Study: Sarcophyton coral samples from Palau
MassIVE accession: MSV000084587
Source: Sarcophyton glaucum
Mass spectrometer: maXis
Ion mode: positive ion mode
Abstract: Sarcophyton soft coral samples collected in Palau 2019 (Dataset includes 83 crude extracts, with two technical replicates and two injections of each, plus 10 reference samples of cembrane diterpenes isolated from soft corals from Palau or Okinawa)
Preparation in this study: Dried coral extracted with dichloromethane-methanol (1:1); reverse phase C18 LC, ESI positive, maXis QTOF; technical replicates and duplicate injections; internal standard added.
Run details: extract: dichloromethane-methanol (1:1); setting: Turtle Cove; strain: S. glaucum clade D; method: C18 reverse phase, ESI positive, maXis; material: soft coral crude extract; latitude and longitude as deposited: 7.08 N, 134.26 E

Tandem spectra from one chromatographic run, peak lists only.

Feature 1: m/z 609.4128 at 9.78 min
609.413:999 353.163:220 607.434:97 84.999:69 309.170:56 325.206:52 354.165:44 606.464:42 323.189:40 335.149:39 326.209:39 297.192:35 355.216:29 321.173:28 322.180:27 177.144:23 355.181:23 336.154:22 157.078:21 309.202:21 357.193:20 324.190:20 341.200:19 107.058:18 325.169:18 299.150:17 195.157:17 371.183:17 144.081:16 93.041:16 135.094:15 353.394:15 356.214:15 159.096:14 145.082:14 249.137:13

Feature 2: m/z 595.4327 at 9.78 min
595.432:999 579.438:282 593.417:271 339.184:250 551.436:207 580.442:206 341.201:167 325.204:146 592.672:144 343.216:115 537.425:101 552.449:101 565.418:72 340.189:66 311.187:63 429.328:59 323.187:50 593.677:49 145.079:46 592.447:46 552.405:45 581.447:44 107.060:43 342.212:42 225.148:41 147.095:40 337.166:40 159.095:40 283.190:38 324.197:36 151.090:35 155.065:32 497.349:31 326.209:31 283.160:30 265.183:30

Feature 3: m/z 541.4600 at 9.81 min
267.198:999 147.094:780 159.096:696 211.131:523 285.209:454 145.079:427 227.162:387 107.059:365 157.079:362 173.112:356 105.044:336 169.080:327 225.148:305 119.059:298 133.077:296 197.115:294 171.095:269 121.077:257 183.098:247 131.061:244 199.130:241 185.113:237 135.093:215 187.129:214 161.112:180 213.146:180 95.058:176 143.062:154 151.089:152 212.136:149 175.093:148 109.075:142 163.089:127 135.057:125 149.112:116 93.040:111

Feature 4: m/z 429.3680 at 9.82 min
165.070:999 163.091:220 191.088:218 177.071:215 205.105:184 429.366:153 149.073:128 166.074:123 219.121:112 167.050:84 233.139:78 175.092:70 427.203:70 367.179:58 177.108:49 427.297:42 201.108:40 137.074:39 187.092:38 289.204:38 189.106:37 173.112:36 139.052:33 247.152:33 164.094:29 135.056:28 206.105:28 173.074:27 303.219:27 161.076:27 331.252:25 85.072:24 174.082:24 401.334:23 215.129:22 107.058:22

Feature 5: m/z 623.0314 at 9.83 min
623.031:999 540.003:747 477.986:267 558.015:264 393.963:180 475.989:164 455.982:150 415.965:108 541.005:104 413.972:82 331.942:65 84.999:50 457.980:48 339.184:48 351.950:48 559.020:40 289.931:39

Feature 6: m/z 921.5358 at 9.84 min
625.223:999 626.224:400 627.220:378 643.232:372 644.233:177 921.537:130 645.231:119 628.221:109 903.525:98 642.225:79 904.521:66 593.191:65 905.523:62 565.199:49 646.235:41 919.603:40 583.217:39 595.190:26 906.528:26 566.198:25 594.194:24 584.205:22 599.282:21 567.204:21 582.199:20

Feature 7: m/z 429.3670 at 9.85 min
165.070:999 205.105:175 163.091:172 191.088:155 177.071:152 429.366:134 149.074:124 166.074:95 219.121:87 137.073:58 175.092:57 233.138:44 135.057:37 201.109:34 203.089:29 177.107:28 289.202:28 187.092:27 206.108:27 139.052:27 159.095:27 179.087:25 367.180:24 121.076:24 215.125:24 189.108:23 150.076:22 151.054:22 109.076:21 178.074:21 261.171:21 427.202:21 401.335:20

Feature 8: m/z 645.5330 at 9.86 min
520.506:999 502.495:994 264.255:806 521.509:411 503.499:367 280.251:358 518.490:159 265.258:149 500.481:116 262.240:110 504.502:69 522.509:69 643.489:68 281.254:64 256.251:54 519.496:44 501.483:43 627.520:42 121.076:40 135.094:40 109.076:26 642.482:26 282.263:25 93.042:24 628.523:24 83.056:24 126.006:23 247.225:23 95.057:23 581.452:23 97.073:22 149.110:20

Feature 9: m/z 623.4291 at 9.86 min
540.004:999 623.428:919 477.985:350 558.014:316 393.965:231 475.989:215 455.981:195 415.966:129 413.972:113 331.944:112 541.005:100 351.950:77 289.930:75 367.180:62 621.446:57 339.181:53 84.999:51 457.978:50 395.962:47

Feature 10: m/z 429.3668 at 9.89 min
165.071:999 177.071:200 191.088:160 429.367:156 163.091:146 205.104:139 166.074:130 149.074:98 219.122:90 367.178:73 201.109:64 233.138:56 137.072:55 175.091:54 427.205:44 215.126:41 261.174:39 177.108:35 135.056:34 303.220:34 192.090:34 427.297:33 139.053:31 247.153:31 159.097:30 206.110:28 173.113:25 151.053:23 401.338:23 187.091:22 178.077:22 191.124:21

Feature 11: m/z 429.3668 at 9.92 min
165.070:999 191.088:222 205.105:174 163.091:172 429.368:170 177.071:160 149.073:150 219.124:115 166.074:93 175.092:92 367.179:86 427.207:75 427.295:67 137.072:58 187.093:56 177.108:56 233.137:50 173.113:47 289.204:47 303.219:45 178.073:44 368.180:41 164.095:36 192.090:33 139.052:33 206.111:32 109.075:31 275.187:31 121.076:30 135.056:29 189.110:29 203.093:28 159.094:23 119.062:23 190.081:22 247.154:22

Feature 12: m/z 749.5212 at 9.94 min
749.520:999 497.305:141 493.275:70 184.054:47 498.309:40 581.451:26 313.264:26 325.204:20 746.570:20 494.276:18 383.357:13 582.456:12 747.546:11 689.505:11 499.309:9 475.322:8 185.022:7 239.221:7 361.263:7 495.276:6 428.371:5 127.014:5

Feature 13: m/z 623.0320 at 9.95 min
623.032:999 540.003:799 477.987:334 558.014:273 475.991:205 393.962:175 455.982:152 415.969:119 413.971:114 331.942:99 541.004:95 351.952:66 289.932:61 621.448:57 457.980:54 353.948:48 559.020:44 269.924:44 395.957:41 290.918:40 478.985:39

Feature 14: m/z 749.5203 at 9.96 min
749.521:999 497.307:173 493.275:72 498.309:46 184.054:29 494.280:25 313.263:21 581.450:17 747.584:12 383.360:12 499.313:11 746.563:9 314.262:9 325.209:8 747.532:8 475.323:7 689.500:7 495.281:6 582.453:6 243.070:6 309.229:5

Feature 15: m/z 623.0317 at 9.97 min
623.031:999 540.003:802 477.986:309 558.016:256 475.989:197 393.965:161 455.981:151 413.970:128 331.945:116 415.966:98 621.454:89 351.952:63 541.007:61 620.469:51 457.978:40 373.961:38

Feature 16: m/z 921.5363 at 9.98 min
625.223:999 643.230:456 627.221:377 626.222:360 644.233:226 645.232:136 628.220:133 921.540:115 642.224:111 904.528:82 903.525:79 593.194:72 583.204:55 905.521:49 646.230:46 565.198:45 919.574:30 566.201:26 594.199:25 749.521:22

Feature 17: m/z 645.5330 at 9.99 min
520.505:999 502.495:935 264.255:814 503.498:381 521.509:372 280.251:330 265.257:152 642.481:149 518.492:131 643.484:128 500.481:108 262.239:93 281.254:85 522.511:78 504.505:68 135.094:51 81.040:41 121.076:41 256.249:41 95.058:40 501.482:39 627.525:36 519.493:35 93.041:33 339.184:33 126.007:28 581.451:26 582.462:25 247.227:25 628.521:24 159.096:24 97.074:23 109.075:23 583.465:22 161.112:22

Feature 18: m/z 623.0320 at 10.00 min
623.032:999 540.004:823 477.987:290 558.013:229 393.964:151 475.990:128 455.983:125 541.005:100 415.966:97 331.943:85 413.969:66 621.444:54 351.952:54 85.000:50 289.932:42 457.977:42 478.988:39

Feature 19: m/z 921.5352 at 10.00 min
625.221:999 643.231:493 627.221:421 626.224:389 644.234:218 645.228:170 921.537:147 628.224:137 642.225:104 903.526:96 593.198:73 904.531:69 905.518:63 583.213:59 646.238:51 565.199:48 595.199:26 906.524:24 566.197:23 918.567:21 607.255:20 582.201:20 611.245:20

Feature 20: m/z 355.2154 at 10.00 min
355.215:999 310.300:50 193.065:47 181.060:38 353.173:38 146.914:36

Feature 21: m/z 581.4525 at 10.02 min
581.453:999 579.437:153 325.203:122 326.206:46 323.187:46 267.197:36 578.430:32 327.218:26 173.112:25 197.114:24 159.095:23 185.113:23 107.058:20 211.132:18 121.076:18 145.079:16 284.226:16 133.077:15 147.095:14 295.189:14 225.148:13 309.207:13 95.059:12 183.096:12 123.093:11 157.081:11 169.081:11 131.063:10 109.074:9 286.215:9 161.112:9 93.040:8 119.060:8 175.128:8 171.096:8 213.148:8

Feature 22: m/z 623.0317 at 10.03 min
623.033:999 540.003:886 477.985:323 558.015:282 393.964:172 475.990:170 455.983:135 415.965:135 541.009:94 331.944:92 413.969:86 351.949:77 621.449:76 457.979:58 289.931:53 353.949:52 262.240:47 84.999:43

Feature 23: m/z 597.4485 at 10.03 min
595.435:999 597.448:529 341.200:169 343.215:123 342.206:69 308.200:59 310.213:56 339.184:48 579.431:47 555.464:46 594.461:42 309.207:39 345.228:37 344.216:34 531.431:32 594.544:31 145.080:30 497.359:29 133.076:27 173.116:23 325.199:23 107.059:22 171.096:22 161.112:20

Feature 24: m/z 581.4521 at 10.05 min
581.452:999 325.203:500 579.437:165 267.197:124 326.208:105 285.209:58 147.094:55 284.225:53 133.078:53 211.132:50 323.188:50 107.059:49 159.097:48 145.078:46 157.080:44 173.112:43 225.147:34 327.217:32 185.114:31 171.097:31 121.075:30 183.099:26 268.200:26 199.129:24 197.114:23 187.129:23 161.110:22 302.239:22 175.127:22 95.056:20 169.080:20 227.166:19 81.040:19 149.110:18 109.040:18 119.059:18

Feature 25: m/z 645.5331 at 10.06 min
520.507:999 502.494:929 264.256:807 503.499:390 521.509:390 280.251:313 643.491:203 265.258:170 325.205:141 518.494:123 500.481:115 581.452:107 522.516:95 504.504:85 262.238:80 642.474:77 83.056:56 519.493:55 627.520:54 575.407:54 387.245:50 281.255:44 126.007:43 501.483:43 121.078:40 256.248:39 97.072:34 111.092:33 339.188:32 327.220:32 583.464:31 582.456:31 523.525:29 326.205:28 628.531:26 282.270:25

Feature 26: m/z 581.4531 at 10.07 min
325.204:999 581.452:748 267.197:215 326.208:202 107.059:185 159.096:106 284.225:84 211.131:78 133.077:75 285.210:74 147.094:72 579.437:72 173.112:69 145.079:66 171.096:64 157.080:60 121.077:52 225.147:50 197.114:49 119.061:46 199.130:44 185.114:43 135.093:41 105.043:39 131.062:39 268.201:39 183.098:38 161.111:36 169.082:35 323.188:34 187.129:33 227.162:32 175.129:31 95.058:30 143.062:29 79.024:28

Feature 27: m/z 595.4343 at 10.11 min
595.440:999 592.674:87 593.448:68 310.213:50 308.200:47 592.476:46 339.181:43 341.200:42 592.403:30 531.443:29 337.168:28 343.214:28 593.679:26 95.057:25 309.209:24 173.112:21 353.204:21 145.079:19 119.060:17 201.145:17 310.294:16 285.208:15 93.041:15 161.110:14 131.064:13 592.545:13 537.415:13 342.206:12 269.215:11 107.059:11 157.082:10 229.147:10 561.465:10 137.072:10 185.114:10 187.127:9

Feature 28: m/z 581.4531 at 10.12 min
325.204:999 581.453:507 326.207:226 107.059:185 579.439:89 159.095:72 267.197:67 133.077:56 147.095:52 173.112:49 211.131:40 145.078:38 121.076:34 119.060:34 171.097:34 93.041:31 79.024:28 284.224:27 105.043:26 327.212:26 157.080:26 285.209:25 161.111:25 197.115:24 95.057:24 185.114:24 131.062:23 307.192:22 227.164:22 225.147:22 199.130:22

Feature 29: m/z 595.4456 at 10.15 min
595.445:999 593.452:203 309.207:133 341.199:94 310.216:76 592.676:73 339.184:64 343.215:54 592.472:43 593.678:42 308.200:31 177.070:23 325.204:23 173.113:20 342.205:18 119.060:17 531.435:15 592.401:15 283.155:14 187.124:14 323.191:14 213.147:14 579.467:13 145.079:13 131.063:12 311.217:12 109.074:11 199.126:11 123.017:11 209.061:11 313.204:11 123.090:11 95.059:11 253.174:10 315.185:10 121.076:10

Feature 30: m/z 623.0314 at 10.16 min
623.032:999 540.003:805 477.986:312 558.016:280 621.448:206 369.193:179 455.983:148 393.965:131 415.966:127 475.991:127 541.007:113 413.972:107 331.946:78 351.952:72 620.469:69 457.979:62 84.999:59 289.931:52 269.924:45 297.195:42 333.936:42 395.958:40 478.991:40 329.948:38 311.211:38 353.198:36 391.965:35

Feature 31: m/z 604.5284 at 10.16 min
347.211:999 315.184:933 601.423:862 147.094:798 602.429:615 325.204:559 161.111:490 267.199:450 285.208:394 121.076:319 133.077:318 227.163:302 173.113:270 348.217:265 159.094:260 602.484:209 145.078:183 107.058:178 93.041:168 316.186:168 185.113:163 155.047:162 283.156:159 175.128:158 197.115:149 303.219:145 225.147:142 199.132:137 201.147:137 105.042:132 171.097:130 255.163:127 151.090:127 187.130:126 119.062:122 327.215:120

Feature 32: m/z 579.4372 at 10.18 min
579.437:999 325.204:205 326.208:36 576.491:32 323.189:29 107.059:28 577.495:24 267.199:23 159.096:17 147.095:16 133.078:15 119.060:14 327.216:14 145.078:14 105.042:11 577.430:11 161.112:11 285.210:11 95.058:10 324.193:10 171.095:10 211.132:10 173.112:9 93.041:9 157.080:9 121.076:8 183.098:7 284.223:7 135.093:7 576.409:7 149.109:7 185.113:6 227.163:6 175.129:5 199.128:5

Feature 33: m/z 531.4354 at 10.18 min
531.435:999 529.419:358 262.239:30 528.408:26 529.221:15 109.076:14 417.324:12 403.308:12 377.300:12 280.255:11 95.058:10 135.091:9 277.167:9 407.313:9 147.094:8 161.114:8 363.161:8 391.307:8 528.524:8 389.298:8 273.178:7

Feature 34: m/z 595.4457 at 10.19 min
595.445:999 593.453:244 499.371:164 309.207:143 310.214:118 308.198:76 592.404:59 341.200:59 592.676:51 339.184:35 369.231:34 343.212:33 531.431:29 325.207:27 592.470:25 337.207:23 541.376:22 593.676:21 342.209:20 109.075:19 215.125:18 339.223:16 177.069:15 135.094:14 165.106:14 145.081:13 173.113:12 500.373:12 187.093:12 581.415:12 83.056:11 121.078:11 340.187:11 311.213:11 177.105:11 579.438:11

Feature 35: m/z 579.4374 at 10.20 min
579.437:999 325.204:296 327.219:90 323.189:60 326.206:48 577.422:45 107.058:32 576.490:32 267.196:27 147.094:21 159.094:20 121.076:18 145.080:17 328.225:16 119.060:15 161.111:14 577.485:13 185.113:13 321.172:12 576.423:12 187.128:11 324.191:11 284.226:11 95.058:10 93.042:10 109.074:10 285.207:10 275.181:9 157.080:9 131.062:9 135.093:8 227.162:8 149.110:8 191.130:8 211.131:8 171.096:8

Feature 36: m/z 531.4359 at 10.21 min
531.436:999 262.239:289 529.420:279 280.251:54 250.241:31 528.406:29 133.076:29 469.363:24 377.301:21 95.055:20 93.042:17 513.374:14 529.221:14 263.143:12 123.096:12 407.314:11 131.061:11 256.250:10 109.037:10 161.112:10 283.247:10 245.210:9 135.092:8 429.332:7 121.040:7 163.125:7 430.336:7

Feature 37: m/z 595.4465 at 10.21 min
595.447:999 309.207:518 310.215:226 499.372:146 593.429:65 308.202:55 341.198:43 531.437:42 592.677:39 311.216:37 342.207:36 339.185:31 541.380:30 592.407:29 593.680:27 343.211:26 581.411:25 579.436:23 500.371:23 325.199:22 337.200:18 157.079:16 429.327:15 283.150:15 109.073:14 219.047:12 189.068:12 369.230:12 315.190:11 149.076:11 529.420:11 327.208:11

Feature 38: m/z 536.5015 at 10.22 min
262.239:999 263.242:229 280.251:185 250.238:89 281.254:51 94.037:33 256.250:33 518.490:27 264.247:26

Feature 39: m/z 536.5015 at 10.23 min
262.239:999 263.243:213 280.251:168 250.239:78 94.037:39 281.254:35 256.249:34 518.492:25 264.248:24

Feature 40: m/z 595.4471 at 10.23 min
595.447:999 309.208:660 310.212:185 499.376:34 311.214:31 592.678:29 308.200:28 341.198:21 342.206:21 592.409:21 593.449:20 343.214:19 579.438:19 339.184:14
